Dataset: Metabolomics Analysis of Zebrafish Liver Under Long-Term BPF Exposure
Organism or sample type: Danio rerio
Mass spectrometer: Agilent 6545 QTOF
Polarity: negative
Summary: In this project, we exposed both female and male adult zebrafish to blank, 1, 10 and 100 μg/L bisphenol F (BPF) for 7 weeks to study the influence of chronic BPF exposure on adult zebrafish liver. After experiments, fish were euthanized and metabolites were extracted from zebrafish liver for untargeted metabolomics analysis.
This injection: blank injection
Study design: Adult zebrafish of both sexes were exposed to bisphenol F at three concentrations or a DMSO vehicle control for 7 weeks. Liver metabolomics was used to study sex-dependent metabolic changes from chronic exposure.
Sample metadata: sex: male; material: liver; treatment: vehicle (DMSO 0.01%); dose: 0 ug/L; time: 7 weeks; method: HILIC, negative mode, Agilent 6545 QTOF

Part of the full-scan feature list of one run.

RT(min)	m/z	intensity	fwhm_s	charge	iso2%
1.07	914.6	1.2e3	8	1	-
1.07	932.6	1.2e3	8	1	-
1.07	878.6	1.0e3	8	1	-
1.07	934.6	9.0e2	8	1	-
1.07	888.5	8.2e2	9	1	-
1.07	874.6	6.9e2	7	1	-
1.07	918.6	6.1e2	5	-	-
1.07	916.6	5.9e2	6	-	-
1.07	501.3	5.7e2	7	-	-
1.07	915.6	5.4e2	9	-	-
1.07	266.6	5.1e2	8	-	-
1.07	832.6	4.4e2	6	-	-
1.09	820.6	3.0e4	7	1	6
1.09	840.5	2.4e4	7	1	29
1.09	818.6	1.8e4	7	1	-
1.09	844.6	3.7e3	7	1	-
1.09	864.5	2.9e3	8	-	-
1.09	846.6	2.1e3	8	1	22
1.09	804.6	1.8e3	7	1	26
1.09	824.5	1.6e3	7	1	-
1.09	538.3	1.4e3	7	1	-
1.09	346.1	1.3e3	7	-	-
1.09	802.6	1.2e3	7	1	-
1.09	848.6	1.1e3	8	1	-
1.09	826.6	8.6e2	7	1	-
1.09	794.6	6.8e2	6	-	-
1.09	834.6	6.1e2	7	1	-
1.09	143.1	5.0e2	9	-	-
1.09	828.6	5.0e2	6	-	-
1.09	836.6	4.5e2	4	-	-
1.11	183.0	5.6e2	14	-	-
1.12	171.1	2.1e3	7	-	-
1.12	248.1	1.1e3	6	-	-
1.12	116.9	6.7e2	11	-	-
1.12	221.1	5.6e2	11	-	-
1.14	157.1	8.8e3	6	1	-
1.14	114.9	1.3e3	9	-	-
1.17	260.1	8.0e2	6	-	-
1.17	364.2	6.0e2	8	-	-
1.17	245.0	5.0e2	7	-	-
1.17	87.0	4.8e2	18	-	-
1.17	101.1	4.5e2	16	-	-
1.19	531.3	3.4e5	7	1	4
1.19	381.2	4.5e2	12	-	-
1.20	113.0	3.9e3	6	-	-
1.20	763.6	3.6e3	8	1	12
1.20	529.3	1.7e3	7	1	-
1.20	143.1	1.2e3	8	-	-
1.20	69.0	6.4e2	6	-	-
1.22	498.3	9.5e3	5	1	7
1.22	185.0	1.4e3	6	-	-
1.22	220.1	5.7e2	6	-	-
1.22	735.5	4.8e2	5	-	-
1.24	650.4	9.7e2	5	-	-
1.24	486.3	5.1e2	4	-	-
1.25	628.3	5.3e3	5	1	-
1.25	524.3	4.1e3	5	1	-
1.25	584.4	4.1e3	5	1	-
1.25	619.3	4.1e3	5	1	-
1.25	129.1	3.8e3	5	-	-
1.25	480.3	3.4e3	5	1	-
1.25	643.3	2.0e3	5	-	-
1.25	610.4	8.4e2	5	-	-
1.25	129.1	7.5e2	4	-	-
1.25	568.3	7.4e2	4	-	-
1.25	352.3	6.6e2	30	-	-
1.25	290.1	6.6e2	7	-	-
1.25	506.3	6.1e2	4	-	-
1.27	556.3	7.6e4	4	1	-
1.27	582.3	6.6e3	4	1	-
1.27	452.3	4.2e3	4	-	-
1.27	540.3	4.0e3	4	-	-
1.27	547.3	2.9e3	4	1	-
1.27	580.3	2.7e3	4	-	-
1.27	599.3	2.4e3	4	1	-
1.27	617.3	2.1e3	5	-	-
1.27	237.1	1.9e3	8	1	-
1.27	409.2	1.6e3	4	-	-
1.27	570.3	1.2e3	4	-	-
1.27	597.3	1.1e3	4	-	-
1.27	264.1	9.1e2	5	-	-
1.29	514.3	1.5e4	4	1	-
1.29	208.1	1.1e4	3	-	-
1.29	91.0	1.1e4	44	1	-
1.29	103.0	4.7e3	5	-	-
1.29	242.1	4.3e3	5	-	-
1.29	115.1	1.2e3	6	-	-
1.29	75.0	6.6e2	43	-	-
1.29	101.0	4.9e2	16	-	-
1.30	234.1	4.2e3	4	-	-
1.30	228.0	7.5e2	4	-	-
1.32	84.0	2.3e3	17	-	-
1.32	89.0	1.1e3	7	-	-
1.32	214.9	6.2e2	16	-	-
1.32	97.0	5.4e2	19	-	-
1.32	214.0	4.6e2	14	-	-
1.32	296.1	4.4e2	6	-	-
1.34	169.1	1.0e3	12	-	-
1.34	339.2	7.0e2	13	-	-
1.34	184.1	5.1e2	10	-	-
1.35	95.0	1.6e4	69	-	-
1.35	209.0	7.6e2	23	-	-
1.35	155.0	7.3e2	13	-	-
1.35	232.9	5.1e2	13	-	-
1.35	229.1	5.1e2	12	-	-
1.37	173.0	4.5e3	12	1	9
1.37	123.9	7.9e2	31	-	-
1.37	343.1	5.6e2	10	-	-
1.39	705.3	4.1e3	13	-	-
1.39	171.0	9.5e2	14	-	-
1.42	560.9	1.0e3	22	-	-
1.42	105.9	7.2e2	30	-	-
1.44	706.3	1.3e3	14	1	-
1.44	115.1	5.1e2	9	-	-
1.44	485.1	4.9e2	24	-	-
1.49	562.9	4.2e2	18	-	-
1.50	336.9	5.6e2	29	-	-
1.52	428.8	5.1e2	28	-	-
1.52	426.8	5.1e2	28	-	-
1.54	339.2	6.1e2	9	-	-
1.62	157.1	4.7e2	38	-	-
1.64	337.9	6.0e3	34	-	-
1.64	339.9	2.2e3	33	-	-
1.65	136.0	7.1e2	10	-	-
1.69	101.0	1.1e3	16	-	-
1.69	199.0	7.1e2	15	-	-
1.69	339.2	7.1e2	13	-	-
1.70	166.1	8.9e3	12	1	5
1.70	311.2	1.9e3	31	1	-
1.70	325.2	1.6e3	29	1	-
1.70	203.9	9.1e2	11	-	-
1.70	820.6	8.9e2	12	1	-
1.70	297.2	8.6e2	14	-	-
1.70	213.1	7.4e2	9	-	-
1.70	293.2	6.8e2	24	-	-
1.70	885.5	5.3e2	15	-	-
1.70	790.5	5.0e2	11	-	-
1.70	883.5	4.8e2	13	-	-
1.72	866.6	2.5e3	12	1	18
1.72	205.9	6.9e2	11	-	-
1.72	762.5	6.8e2	12	1	-
1.72	261.0	5.1e2	7	-	-
1.72	818.6	4.8e2	13	-	-
1.74	258.9	1.0e3	14	-	-
1.74	238.1	6.0e2	14	-	-
1.74	834.5	5.0e2	14	-	-
1.77	208.1	3.6e3	9	-	-
1.77	239.1	4.8e2	26	-	-
1.79	249.0	1.0e5	17	1	-
1.79	531.3	6.0e4	7	1	5
1.79	116.9	2.9e3	14	-	-
1.79	113.0	1.4e3	13	-	-
1.79	183.0	1.2e3	13	-	-
1.79	742.4	8.8e2	7	1	-
1.80	114.9	5.9e3	13	-	-
1.80	498.3	2.5e3	7	1	-
1.80	529.3	6.3e2	7	-	-
1.80	198.0	5.6e2	7	-	-
1.80	97.0	5.4e2	24	-	-
1.80	763.6	5.1e2	7	-	-
1.82	242.0	7.9e3	5	1	-
1.82	143.1	5.3e2	41	-	-
1.83	556.3	3.0e4	4	1	-
1.83	547.3	1.1e4	3	1	-
1.83	452.3	4.7e3	3	-	-
1.83	237.1	3.9e3	5	1	-
1.83	643.3	3.5e3	4	-	-
1.83	228.0	3.2e3	4	-	-
1.83	125.0	2.9e3	4	-	-
1.83	524.3	2.5e3	4	-	-
1.83	115.0	1.6e3	3	-	-
1.83	87.0	1.3e3	5	-	-
1.83	241.1	5.5e2	4	-	-
1.85	514.3	7.0e4	4	1	4
1.85	619.3	7.4e3	4	1	-
1.85	599.3	4.0e3	4	-	-
1.85	617.3	3.4e3	4	-	-
1.85	129.0	2.3e3	4	-	-
1.85	101.1	2.1e3	4	-	-
1.85	597.3	1.8e3	4	-	-
1.85	507.3	1.6e3	4	-	-
1.85	115.1	1.1e3	33	-	-
1.85	308.1	5.1e2	4	-	-
1.87	91.0	9.8e3	127	-	-
1.88	709.3	1.6e3	5	1	-
1.88	121.0	1.3e3	7	-	-
1.88	224.1	1.2e3	4	-	-
1.88	97.0	5.8e2	10	-	-
1.88	89.0	5.8e2	46	-	-
1.90	210.0	6.9e2	5	-	-
1.95	134.0	2.4e3	7	-	-
1.98	280.1	2.9e3	10	1	-
2.05	498.3	7.3e2	9	-	-
2.05	157.1	5.6e2	20	-	-
2.07	143.1	5.3e2	36	-	-
2.10	234.1	1.6e4	11	1	4
2.10	408.0	2.9e3	12	1	15
2.10	105.0	6.9e2	12	-	-
2.10	228.1	5.7e2	16	-	-
2.12	145.0	5.1e3	10	1	-
2.12	127.0	7.5e2	10	-	-
2.18	77.0	1.0e3	136	-	-
2.20	111.0	2.2e3	9	-	-
2.20	477.2	4.6e2	14	-	-
2.22	87.0	5.8e2	34	-	-
2.23	111.0	7.1e2	8	-	-
2.23	85.0	4.2e2	11	-	-
2.25	83.0	1.4e3	9	-	-
2.25	157.1	4.9e2	17	-	-
2.28	97.0	6.2e2	33	-	-
2.28	92.0	5.6e2	131	-	-
2.32	208.9	6.7e2	42	-	-
2.32	85.0	4.7e2	15	-	-
2.33	173.0	3.1e3	43	-	-
2.33	210.0	1.1e3	11	-	-
2.33	539.2	8.3e2	15	-	-
2.33	475.2	4.5e2	12	-	-
2.35	155.0	5.5e2	46	-	-
2.37	100.0	7.0e2	10	-	-
2.37	73.0	6.4e2	12	-	-
2.37	185.0	6.3e2	13	-	-
2.38	103.0	2.4e3	11	-	-
2.40	311.2	8.6e2	6	-	-
2.40	115.1	5.7e2	10	-	-
2.42	163.0	1.3e3	10	-	-
2.45	537.2	8.2e2	14	-	-
2.45	350.2	4.5e2	12	-	-
2.48	336.9	1.1e3	44	-	-
2.48	311.2	8.6e2	5	-	-
2.53	115.1	5.6e2	12	-	-
2.53	232.9	4.9e2	43	-	-
2.58	195.0	6.1e2	10	-	-
2.63	143.1	4.4e2	18	-	-
2.68	272.9	4.3e2	94	-	-
2.70	236.0	1.8e3	12	-	-
2.70	273.1	5.6e2	7	-	-
2.71	157.1	5.7e2	50	-	-
2.81	134.0	3.9e3	12	-	-
2.83	357.1	6.1e2	14	-	-
2.83	115.1	6.1e2	26	-	-
2.85	266.1	5.5e2	14	-	-
2.86	89.0	2.1e3	7	-	-
2.88	443.1	4.4e2	9	-	-
2.90	221.0	6.7e3	15	1	-
2.90	149.0	8.2e2	18	-	-
2.91	117.0	3.9e3	15	-	-
2.91	395.0	1.2e3	18	-	-
2.91	87.0	5.4e2	48	-	-
2.93	89.0	2.5e3	8	-	-
2.95	263.0	2.8e3	14	1	-
2.95	91.0	1.1e3	12	-	-
2.95	143.1	4.8e2	11	-	-
2.96	71.0	5.6e2	18	-	-
2.98	166.0	1.4e4	14	1	4
2.98	340.0	8.9e2	13	-	-
2.98	256.2	4.5e2	11	-	-
3.00	237.1	6.8e2	39	-	-
3.09	101.1	4.2e2	27	-	-
3.16	196.0	3.1e3	7	-	-
3.16	97.0	5.7e2	48	-	-
3.16	87.0	4.7e2	16	-	-
3.16	297.2	4.2e2	69	-	-
3.18	111.0	1.6e3	13	-	-
3.19	210.0	2.1e3	14	-	-
3.19	194.9	1.5e3	102	-	-
3.24	115.1	6.5e2	25	-	-
3.24	208.9	4.5e2	53	-	-
3.26	197.0	6.1e2	19	-	-
3.31	97.0	7.5e2	54	-	-
3.33	237.1	7.6e2	62	-	-
3.34	89.0	4.2e3	18	-	-
3.34	232.9	4.2e2	62	-	-
3.41	218.1	3.1e3	18	1	-
3.41	135.0	4.5e2	10	-	-
3.43	392.1	8.1e2	19	-	-
3.44	154.9	5.6e2	64	-	-
3.48	351.0	8.8e2	18	-	-
3.49	173.0	2.4e3	73	-	-
3.51	250.1	6.3e2	19	-	-
3.53	177.0	3.0e3	19	-	-
3.54	145.0	2.1e3	19	-	-
3.54	127.0	9.8e2	18	-	-
3.56	160.1	1.2e3	26	-	-
3.56	281.0	4.9e2	21	-	-
3.58	73.0	1.0e3	20	-	-
3.58	369.1	6.9e2	26	-	-
3.66	166.1	2.9e3	134	-	-
3.69	326.0	8.1e2	21	-	-
3.76	152.0	2.3e4	21	1	4
3.77	115.1	5.2e2	43	-	-
3.79	227.0	1.6e3	20	-	-
3.81	344.0	1.3e3	17	-	-
3.82	111.0	6.1e2	24	-	-
3.84	129.0	2.0e3	23	-	-
3.84	173.0	1.4e3	21	-	-
3.86	171.0	8.8e2	76	-	-
3.86	229.0	6.4e2	24	-	-
3.86	157.1	4.4e2	14	-	-
3.87	99.0	1.2e3	22	-	-
3.89	164.1	1.6e3	15	-	-
3.89	338.0	6.0e2	10	-	-
3.89	85.0	4.2e2	12	-	-
3.92	311.2	4.7e2	8	-	-
4.02	169.1	1.9e3	16	-	-
4.02	293.2	5.4e2	107	-	-
4.04	162.1	1.2e3	9	-	-
4.04	283.3	9.5e2	94	-	-
4.06	178.1	9.4e3	10	1	-
4.06	116.1	4.0e3	10	-	-
4.12	384.2	4.3e2	5	-	-
4.14	267.1	2.5e3	10	1	-
4.14	353.2	1.9e3	8	-	-
4.14	707.3	1.7e3	9	1	-
4.16	130.1	4.8e3	10	1	-
4.16	135.0	2.1e3	8	-	-
4.16	353.7	7.0e2	9	-	-
4.17	158.1	7.4e2	9	-	-
4.17	264.1	4.7e2	8	-	-
4.21	202.1	4.8e2	9	-	-
4.29	320.1	1.1e3	12	-	-
4.32	126.0	7.0e2	9	-	-
4.34	537.7	9.4e2	8	-	-
4.34	141.0	4.2e2	23	-	-
4.35	538.2	5.7e2	6	-	-
4.37	524.7	4.6e2	5	-	-
4.40	126.0	1.0e3	8	-	-
4.40	317.0	8.6e2	25	-	-
4.40	501.7	4.6e2	7	-	-
4.44	299.0	3.5e3	24	-	-
4.45	256.1	4.4e2	71	-	-
4.49	182.1	4.5e2	13	-	-
4.52	343.1	4.8e2	6	-	-
4.54	91.0	2.0e3	19	-	-
4.54	308.1	7.3e2	7	-	-
4.55	80.0	1.2e3	25	-	-
4.55	302.0	8.7e2	7	-	-
4.55	150.0	8.2e2	11	-	-
4.55	376.9	6.7e2	24	-	-
4.57	125.0	5.6e4	23	1	3
4.57	128.0	6.8e3	6	1	-
4.57	196.1	1.2e3	6	-	-
4.57	301.0	5.1e2	22	-	-
4.57	300.0	5.0e2	23	-	-
4.59	315.0	7.3e2	4	-	-
4.59	144.0	7.3e2	6	-	-
4.60	189.0	6.4e3	6	1	21
4.60	138.0	1.1e3	7	-	-
4.60	209.0	5.9e2	6	-	-
4.62	179.1	4.5e3	6	-	-
4.62	146.0	3.2e3	7	-	-
4.62	306.1	4.4e2	8	-	-
4.64	148.0	1.1e3	7	-	-
4.64	187.1	9.1e2	7	-	-
4.64	151.0	8.5e2	10	-	-
4.64	181.0	6.1e2	5	-	-
4.64	218.0	5.3e2	5	-	-
4.64	97.0	4.4e2	20	-	-
4.65	91.0	3.3e3	92	-	-
4.65	203.1	7.9e2	8	-	-
4.65	322.0	5.7e2	4	-	-
4.65	162.1	5.5e2	4	-	-
4.65	159.1	5.5e2	4	-	-
4.65	229.1	4.5e2	9	-	-
4.70	102.1	4.9e2	9	-	-
4.74	270.9	1.4e3	8	-	-
4.75	80.9	8.7e3	8	-	-
4.75	78.9	6.9e3	8	-	-
4.75	252.9	4.2e3	8	1	-
4.75	254.9	4.1e3	8	1	-
4.75	272.9	1.3e3	8	-	-
4.75	332.9	8.1e2	9	-	-
4.75	143.0	6.5e2	9	-	-
4.75	115.1	5.1e2	21	-	-
4.77	330.9	7.8e2	7	-	-
4.77	140.9	7.5e2	7	-	-
4.82	146.1	5.6e2	7	-	-
4.84	171.0	9.8e2	21	-	-
4.84	336.9	8.2e2	19	-	-
4.85	211.0	5.2e3	4	-	-
4.85	154.9	7.5e2	12	-	-
4.87	173.0	4.8e3	10	1	11
4.87	153.0	1.3e3	7	-	-
4.87	327.0	6.2e2	6	-	-
4.89	194.9	1.5e3	70	-	-
4.89	236.1	6.7e2	5	-	-
4.89	311.2	4.3e2	8	-	-
4.92	116.1	2.9e3	7	-	-
4.92	171.1	7.4e2	6	-	-
4.92	105.0	6.3e2	8	-	-
4.97	123.9	6.4e2	24	-	-
4.97	348.9	6.0e2	13	-	-
4.97	140.1	4.7e2	38	-	-
4.99	114.1	3.0e3	8	-	-
4.99	227.0	1.9e3	15	-	-
4.99	173.1	8.5e2	5	-	-
4.99	246.1	6.5e2	10	-	-
5.02	97.0	8.7e3	8	-	-
5.02	99.0	2.8e3	8	-	-
5.02	197.8	9.1e2	5	-	-
5.02	195.8	7.6e2	6	-	-
